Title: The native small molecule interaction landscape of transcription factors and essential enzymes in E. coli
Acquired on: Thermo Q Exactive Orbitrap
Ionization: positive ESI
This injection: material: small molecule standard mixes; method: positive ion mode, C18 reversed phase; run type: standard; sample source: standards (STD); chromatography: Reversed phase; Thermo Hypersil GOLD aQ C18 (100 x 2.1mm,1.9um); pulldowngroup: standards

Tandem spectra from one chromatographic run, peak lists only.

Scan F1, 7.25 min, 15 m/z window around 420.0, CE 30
> 50 % at m/z 57.071 71.086 85.102 119.086 149.023.
15–50 % at m/z 69.070 75.027 80.948 89.060 93.037 95.086 107.053 109.101 167.055 237.079 253.042 365.167 413.267.

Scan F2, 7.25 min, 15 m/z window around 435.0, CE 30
> 50 % at m/z 57.071 69.071 71.086 80.948 81.071 83.086 89.060 90.977 93.037 95.086 107.052 167.055 226.951 239.148 410.383 419.338.
15–50 % at m/z 97.101 109.102.

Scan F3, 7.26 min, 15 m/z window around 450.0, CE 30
> 50 % at m/z 57.071 89.060 149.023 198.185 282.278 428.133.
15–50 % at m/z 55.055 69.070 71.086 80.948 85.102 91.058 93.037 95.086 109.102 239.149 443.335 445.158.

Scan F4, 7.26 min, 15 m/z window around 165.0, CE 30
> 50 % at m/z 90.947 104.964 109.065 122.974 132.958 163.039 163.111.
15–50 % at m/z 51.940 72.044 72.937 81.069 89.070 107.086 119.951 123.080 149.023 150.969 158.154.

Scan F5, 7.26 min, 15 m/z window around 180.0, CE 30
> 50 % at m/z 51.941 119.951 123.080 132.959 149.023 159.013 163.977.
15–50 % at m/z 67.936 81.070 93.070 95.086 102.948 105.034 116.966 137.096 150.951 177.956 179.106.

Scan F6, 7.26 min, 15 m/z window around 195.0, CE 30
> 50 % at m/z 57.071 69.071 74.097 95.086 139.112 187.009.
15–50 % at m/z 81.070 83.086 89.060 95.049 100.076 107.086 109.101 111.117 137.096 191.142 194.117 195.174.

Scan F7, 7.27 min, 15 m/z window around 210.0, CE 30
> 50 % at m/z 202.964.
15–50 % at m/z 57.071 69.071 81.070 95.050 95.086 141.000 149.023 158.027 160.917 171.014 177.956 186.969 201.024 209.116 209.153.
≤ 15 % at m/z 80.948 191.972.

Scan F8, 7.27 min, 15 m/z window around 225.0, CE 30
> 50 % at m/z 90.977 141.000 215.040 225.042.
15–50 % at m/z 53.039 57.071 69.071 81.070 93.070 95.049 95.086 107.086 109.102 165.054 185.029 219.046 219.174 224.127.

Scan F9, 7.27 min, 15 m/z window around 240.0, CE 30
> 50 % at m/z 237.079.
15–50 % at m/z 57.071 58.066 69.071 81.070 91.058 95.086 223.063 226.893 235.169 238.080.
≤ 15 % at m/z 71.086 83.086 109.101 208.884 218.868 237.147 239.073.

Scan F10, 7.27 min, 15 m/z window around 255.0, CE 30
> 50 % at m/z 57.071 69.071 81.070 95.086 218.868 249.185.
15–50 % at m/z 51.941 55.055 67.055 71.086 83.086 93.037 98.985 107.086 109.101 123.117 149.023 209.117.

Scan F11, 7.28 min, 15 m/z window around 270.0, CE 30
> 50 % at m/z 57.071 71.086 95.086 218.868 270.315.
15–50 % at m/z 51.941 55.055 67.055 69.071 81.070 83.086 85.102 88.076 97.101 109.101 123.117 220.885 236.879.

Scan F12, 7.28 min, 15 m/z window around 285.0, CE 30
> 50 % at m/z 57.071 69.071 95.086 149.023 218.868 220.884 282.278 284.294.
15–50 % at m/z 51.941 55.055 67.055 81.070 83.086 88.076 97.101 102.949 109.101 283.260.
